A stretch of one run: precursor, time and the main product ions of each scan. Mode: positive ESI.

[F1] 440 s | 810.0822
mass Abund
146.9851 7
184.0750 100
616.1686 26
616.1862 9
616.2098 3
626.5742 38
626.6006 3
627.5332 3
750.5775 61
788.6276 3

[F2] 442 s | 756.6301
mass Abund
184.0734 19
236.2375 12
264.2698 12
264.2937 3
282.2808 4
546.5629 3
558.5664 16
576.5732 50
594.5671 8
594.5912 3
613.5498 5
613.5900 3
615.5636 42
738.6295 100

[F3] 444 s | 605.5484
mass Abund
215.1425 12
223.0517 31
225.0658 6
243.1734 8
271.2056 36
279.1145 100
297.1271 16
305.0329 7
335.1748 79
343.0869 15
353.1857 7
493.1868 14
549.2552 18
605.5480 77

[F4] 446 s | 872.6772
mass Abund
184.0728 19
814.6265 100

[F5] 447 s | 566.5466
mass Abund
236.2359 24
254.2489 9
264.2657 30
282.2731 5
371.0589 4
514.3182 6
548.5380 100
548.5692 4
566.5530 13

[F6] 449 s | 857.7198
mass Abund
184.0733 27
663.5176 3
797.5164 3
797.6779 3
798.5098 5
799.6670 100

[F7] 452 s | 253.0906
mass Abund
59.0636 35
114.9502 5
116.9679 78
134.9778 4
152.9888 7
195.0355 100
253.0900 13

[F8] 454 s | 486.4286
mass Abund
137.0955 6
165.0906 100
429.3721 15

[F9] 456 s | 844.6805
mass Abund
86.0972 3
146.9841 4
182.1908 6
184.0739 35
185.0743 3
661.5555 14
664.6163 5
682.6277 7
682.6678 5
686.4373 8
785.5425 54
786.6005 81
786.6562 4
844.6902 100

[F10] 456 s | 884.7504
mass Abund
86.0948 3
86.0996 1
184.0754 10
198.0889 17
825.5717 6
826.6486 38
850.6833 6
884.7569 100

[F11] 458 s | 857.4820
mass Abund
116.9697 3
125.0014 11
184.0733 100
195.0362 51
195.0575 4
736.6042 10
813.6642 14
813.6911 10
857.4832 66

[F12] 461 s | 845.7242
mass Abund
184.0735 23
652.6012 5
776.5895 4
787.6643 100

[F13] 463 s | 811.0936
mass Abund
184.0747 12
587.5807 4
605.5961 5
626.5772 9
626.5984 5
627.5854 70
750.5764 13
751.5773 100

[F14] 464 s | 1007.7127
mass Abund
184.0734 14
813.6835 100
1007.7144 26

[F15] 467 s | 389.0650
mass Abund
116.9685 40
134.9775 5
195.0357 100
371.0551 16
389.0663 4

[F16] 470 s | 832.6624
mass Abund
184.0724 3
387.2881 1
517.8475 1
612.6068 5
627.5336 1
630.6227 5
649.5101 3
691.5994 1
741.1180 1
762.5493 1
773.4897 1
773.5197 1
803.1213 5
832.6603 100

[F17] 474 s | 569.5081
mass Abund
313.2817 32
551.5012 100

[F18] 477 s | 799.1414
mass Abund
184.0738 24
217.0153 28
217.0301 6
411.0396 100
411.0561 21
605.0819 35
617.5093 66
671.0157 5
781.0939 23

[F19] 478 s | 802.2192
mass Abund
125.0004 5
184.0736 100
783.6747 4
799.1450 3

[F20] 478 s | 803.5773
mass Abund
125.0003 3
184.0733 100
185.0760 27
186.0775 9
785.6819 5
801.1321 4

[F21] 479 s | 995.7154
mass Abund
184.0731 16
801.6829 100
995.7128 24

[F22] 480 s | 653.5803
mass Abund
59.0644 14
59.0691 3
356.2863 7
407.3169 4
548.4625 9
653.5766 100

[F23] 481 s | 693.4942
mass Abund
295.1976 7
295.2054 5
321.2099 44
339.2155 6
377.2444 12
573.4514 3
633.4705 68
693.4979 100

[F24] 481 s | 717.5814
mass Abund
184.0736 14
321.2173 13
411.3138 8
420.3271 12
717.5785 100

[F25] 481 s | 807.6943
mass Abund
184.0717 3
184.0936 1
360.2700 1
387.2878 1
388.2962 1
618.6198 1
624.4990 1
624.5649 1
624.6240 6
666.5834 2
748.4926 1
748.6179 16
748.6727 1
807.6906 100

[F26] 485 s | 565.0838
mass Abund
116.9681 4
195.0345 28
268.9487 8
310.9993 7
329.0092 18
353.0426 5
371.0535 100
565.0852 6

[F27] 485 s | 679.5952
mass Abund
59.0647 35
60.0624 10
603.5795 15
679.6014 100

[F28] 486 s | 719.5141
mass Abund
321.2133 100
377.2386 17
404.3100 30
659.4902 82

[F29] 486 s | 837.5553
mass Abund
217.0182 11
643.5246 43
643.5729 9
654.6121 59
778.6071 100
834.9997 3
837.5554 22

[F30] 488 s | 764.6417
mass Abund
184.0703 7
253.2577 3
282.2766 6
385.2723 4
465.3514 6
467.3820 12
491.3721 25
493.3924 8
575.5044 15
575.5306 3
579.5373 100
764.6340 48

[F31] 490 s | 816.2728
mass Abund
125.0002 5
184.0736 100
797.6874 5
813.1034 3

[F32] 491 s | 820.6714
mass Abund
184.0738 100
185.0780 29
186.0781 29
187.0763 13
362.4110 8
761.6328 42
762.6058 18

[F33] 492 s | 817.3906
mass Abund
125.0016 7
184.0736 100
185.0784 15
614.6252 5
797.6921 6
798.6891 5
799.6975 4
814.1090 6
815.7023 40

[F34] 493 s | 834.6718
mass Abund
184.0750 2
392.3815 1
474.3683 1
518.8612 2
614.6231 6
632.6325 8
693.6205 2
794.5814 1
805.1307 5
805.1757 2
832.0338 2
832.0973 1
832.5449 1
834.6748 100

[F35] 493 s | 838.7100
mass Abund
654.6138 7
655.6185 50
778.6043 9
779.6113 100

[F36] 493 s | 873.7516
mass Abund
184.0728 18
655.6173 16
779.6100 10
779.6430 3
815.7031 100
838.6879 8
873.7532 11

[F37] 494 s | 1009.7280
mass Abund
184.0735 15
815.6999 100
1009.7296 21

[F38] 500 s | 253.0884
mass Abund
59.0641 39
114.9538 4
116.9687 75
134.9790 6
195.0359 100
253.0897 10

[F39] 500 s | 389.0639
mass Abund
116.9687 38
134.9790 6
195.0363 100
371.0557 18
389.0663 6

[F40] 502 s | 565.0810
mass Abund
116.9684 3
195.0361 25
268.9513 3
311.0040 6
329.0087 12
353.0394 5
371.0540 100
565.0849 9

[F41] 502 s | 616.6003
mass Abund
250.2550 9
262.2537 38
264.2706 2
280.2675 8
313.2733 3
314.2843 5
341.2988 3
342.3037 2
343.3149 5
354.3711 3
580.5268 1
581.5414 17
598.5841 7
616.5989 100

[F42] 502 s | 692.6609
mass Abund
59.0641 19
59.0718 10
59.0812 13
184.0796 4
314.3016 5
616.5992 7
656.5914 21
692.6518 14
692.6665 100

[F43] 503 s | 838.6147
mass Abund
184.0724 3
217.0186 7
644.5989 36
654.6078 9
655.6204 50
778.6053 10
778.6375 4
779.6144 100
820.6864 4

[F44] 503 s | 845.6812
mass Abund
184.0772 17
185.0740 6
195.0347 7
644.5975 3
668.6265 3
683.6632 10
779.6105 11
780.6743 2
785.6740 9
787.6462 5
837.6810 6
838.6901 19
839.6901 7
845.6722 100

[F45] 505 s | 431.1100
mass Abund
116.9687 23
134.9797 5
195.0358 80
196.0841 4
237.0824 100
431.1072 5

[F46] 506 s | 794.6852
mass Abund
184.0750 8
264.2667 12
494.3885 2
503.4312 3
577.5255 4
614.6202 7
735.5106 4
759.6462 5
794.6838 100

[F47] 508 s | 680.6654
mass Abund
59.0645 14
264.2673 2
381.2974 6
383.3142 6
383.3473 2
407.3157 12
409.3349 5
435.3546 4
547.4794 6
575.5004 10
604.6025 5
663.4407 2
663.4634 5
680.6651 100

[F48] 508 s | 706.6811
mass Abund
59.0637 12
184.0749 2
264.2687 1
629.5222 1
630.6193 4
648.6256 2
648.6500 1
706.6827 100

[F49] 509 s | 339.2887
mass Abund
116.9706 3
176.9694 4
191.1759 2
339.2885 100

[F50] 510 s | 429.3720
mass Abund
116.9684 11
156.9980 8
163.1143 4
165.0913 41
177.0923 4
191.1079 6
193.0228 10
195.0326 9
205.1220 6
235.0708 29
371.0429 4
371.0590 6
383.3517 9
429.3698 100

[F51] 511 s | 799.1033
mass Abund
217.0168 65
411.0460 100
587.0543 24
605.0274 3
605.0701 44
781.0759 16

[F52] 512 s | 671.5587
mass Abund
670.6149 11
671.5576 20
671.6130 100
671.7034 1

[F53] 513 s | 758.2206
mass Abund
147.0676 2
207.0342 2
221.0851 4
281.0531 14
299.0645 1
326.9642 2
341.0189 9
355.0688 6
415.0379 5
429.0893 9
475.0057 1
503.1079 14
741.1865 1
758.2213 100

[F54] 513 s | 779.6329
mass Abund
59.0652 7
221.0550 15
222.0486 5
351.1953 3
388.2883 5
473.3372 9
474.3391 20
726.6137 11
744.6219 35
744.6555 11
779.6394 100

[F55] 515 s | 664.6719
mass Abund
59.0648 14
264.2619 16
278.2889 16
496.2599 26
552.3302 96
608.3730 49
608.4022 73
628.6198 16
629.5220 37
629.5319 25
629.5527 41
646.6412 100
647.5402 33
664.6797 80

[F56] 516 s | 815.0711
mass Abund
184.0735 5
324.9064 7
427.0108 51
500.9141 3
603.0294 100
621.0379 93
797.0590 69
815.0654 47

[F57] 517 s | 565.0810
mass Abund
116.9682 5
195.0363 29
268.9511 4
310.9950 5
329.0087 16
371.0549 100
565.0847 10

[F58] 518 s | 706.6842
mass Abund
59.0635 12
243.2100 8
333.2751 10
385.3456 22
385.3608 10
409.3423 12
411.3452 35
433.3315 44
435.3416 29
547.4725 43
573.4890 17
629.5330 22
689.5721 42
706.6837 100

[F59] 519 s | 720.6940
mass Abund
59.0638 8
579.5270 100
579.5722 20
720.6863 15

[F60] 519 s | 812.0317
mass Abund
184.0811 3
441.9841 15
575.9519 18
618.0059 100
812.0311 30

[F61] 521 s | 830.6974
mass Abund
116.9680 5
184.0730 13
195.0353 69
618.6140 2
830.6869 100

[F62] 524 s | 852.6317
mass Abund
184.0737 3
217.0209 8
658.6109 100
793.5984 4
852.6320 25

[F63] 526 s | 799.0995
mass Abund
217.0175 51
411.0455 100
587.0544 20
605.0735 32
781.0833 8
799.1082 10

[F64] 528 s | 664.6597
mass Abund
284.2971 2
298.3197 11
302.3074 5
316.3261 3
328.0845 5
496.2680 15
608.3994 28
629.5281 7
629.5424 21
646.6312 13
646.6473 51
660.6179 4
660.6596 6
664.6545 100

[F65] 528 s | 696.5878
mass Abund
259.2423 7
369.3484 100
580.5413 15
581.5414 100
679.5579 53
696.5793 65

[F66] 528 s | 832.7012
mass Abund
184.0734 44
195.0347 100
397.3850 37
401.2897 22
547.4704 19
559.4280 16
575.5051 30
587.4839 22
649.5100 19
688.4434 16
772.5958 22
773.4982 35
773.5199 22
815.6661 24

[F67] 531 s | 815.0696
mass Abund
146.8745 3
184.0722 5
324.9057 5
427.0108 56
445.0183 3
500.9300 3
560.9785 5
603.0285 100
621.0381 95
797.0561 72
815.0682 38

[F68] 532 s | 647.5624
mass Abund
195.0359 3
411.0385 3
452.9791 1
453.3388 5
628.9764 3
629.0454 1
647.5554 100

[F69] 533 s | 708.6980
mass Abund
59.0640 17
263.2386 2
264.2691 6
282.2809 1
409.3313 9
411.3454 16
435.3448 24
437.3623 4
547.4695 2
575.5021 28
603.5311 4
632.6330 5
691.5894 1
708.6960 100

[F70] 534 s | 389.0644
mass Abund
116.9686 36
134.9787 5
195.0363 100
371.0536 15
389.0625 5

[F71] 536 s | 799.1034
mass Abund
217.0179 54
411.0448 100
587.0541 11
605.0742 35
781.0877 4
799.1033 14

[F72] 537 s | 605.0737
mass Abund
217.0178 100
411.0456 93
587.0472 11

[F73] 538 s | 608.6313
mass Abund
239.1638 2
240.2618 2
268.3011 20
286.3129 4
340.3542 6
340.3665 2
590.6204 28
591.3649 7
608.6327 100

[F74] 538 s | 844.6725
mass Abund
116.9675 8
184.0744 17
195.0354 100
549.4903 6
571.4760 3
632.6321 8
784.6296 5
786.5941 23
826.5969 5
827.7141 16

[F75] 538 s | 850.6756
mass Abund
184.0727 6
217.0171 9
547.3530 2
656.6357 55
725.3428 2
730.4202 2
755.3604 2
799.6310 4
815.6588 9
833.6832 3
850.6727 100

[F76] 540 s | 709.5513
mass Abund
323.2050 1
341.2090 3
410.3488 2
436.3498 5
437.3715 2
438.3665 4
549.4909 8
550.4912 9
686.6349 10
686.6581 3
686.6881 2
709.5558 100

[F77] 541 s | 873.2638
mass Abund
59.0673 10
855.1656 26
867.6937 100
867.7269 27

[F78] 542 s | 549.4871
mass Abund
195.0327 4
549.4834 100

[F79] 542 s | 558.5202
mass Abund
130.1579 75
165.0903 100
292.1980 16
490.4932 10

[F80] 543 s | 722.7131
mass Abund
59.0642 13
369.3537 3
425.3651 15
437.3616 4
449.3642 18
451.3725 6
547.4681 5
561.4775 4
575.4972 17
581.5364 4
589.5065 3
646.6404 3
705.6151 4
722.7125 100

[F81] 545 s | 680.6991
mass Abund
59.0620 13
59.0698 9
369.3521 34
383.3297 12
413.2714 79
413.3000 6
414.2635 24
495.2735 47
551.3187 7
607.3878 44
645.5699 46
662.6573 38
663.4548 100
678.4407 31

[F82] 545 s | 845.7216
mass Abund
184.0755 7
221.0498 8
473.3208 9
551.4963 5
588.4738 7
589.4647 5
589.4924 4
591.4823 6
743.6154 11
785.6083 16
785.6706 7
787.6021 3
827.7117 6
845.7151 100

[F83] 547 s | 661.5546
mass Abund
217.0215 4
293.2092 7
661.5500 100

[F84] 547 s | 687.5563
mass Abund
243.2023 19
301.2133 38
319.2242 100
411.3470 25
413.3515 44
605.4823 23
651.3835 32
685.3602 24
685.3813 33
685.4175 16
685.4570 33

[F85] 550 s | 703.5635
mass Abund
184.0712 7
247.1264 2
317.2058 4
335.2167 4
509.3058 5
509.3148 2
563.4507 5
587.4786 3
614.4662 3
615.4703 17
632.4743 2
685.5595 12
686.5627 8
703.5628 100

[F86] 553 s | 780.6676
mass Abund
184.0737 5
475.3323 7
495.4488 5
507.4073 6
523.4835 9
549.5026 8
551.4936 8
551.5135 7
577.5168 98
721.4739 13
744.4592 5
745.6321 23
763.6526 8
780.6635 100

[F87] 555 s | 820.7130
mass Abund
184.0701 3
221.0491 5
473.3220 2
564.4774 4
578.5156 3
741.6059 8
743.6110 7
743.6340 3
761.4647 2
785.6611 4
786.5905 3
803.6904 4
818.1230 4
820.7107 100

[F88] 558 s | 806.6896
mass Abund
184.0728 23
313.2753 6
495.4394 52
523.4702 12
533.4125 12
547.4774 7
575.4994 24
577.5170 43
603.5365 17
721.4738 14
743.4481 9
771.6461 6
789.6574 16
806.6862 100

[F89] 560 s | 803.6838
mass Abund
184.0735 11
221.0493 11
431.2830 12
473.3289 18
701.5810 8
725.6196 5
743.4718 7
743.6170 24
743.6536 6
761.6378 6
785.5838 17
785.6696 25
786.6410 8
803.6801 100

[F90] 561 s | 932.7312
mass Abund
275.2045 4
621.4833 33
623.5035 13
625.5273 14
631.4975 5
632.5016 5
637.4857 8
645.4994 6
647.5079 5
650.5356 4
662.2285 5
915.5801 6
915.7183 14
932.7297 100

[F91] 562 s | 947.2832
mass Abund
59.0622 3
59.0707 1
887.1364 2
947.2823 100

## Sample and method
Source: Homo sapiens
Method: QTOF positive mode
Material: plasma
Project: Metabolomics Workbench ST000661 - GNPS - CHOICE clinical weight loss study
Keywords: Metabolomics Workbench, ST000661, MS analysis
Repository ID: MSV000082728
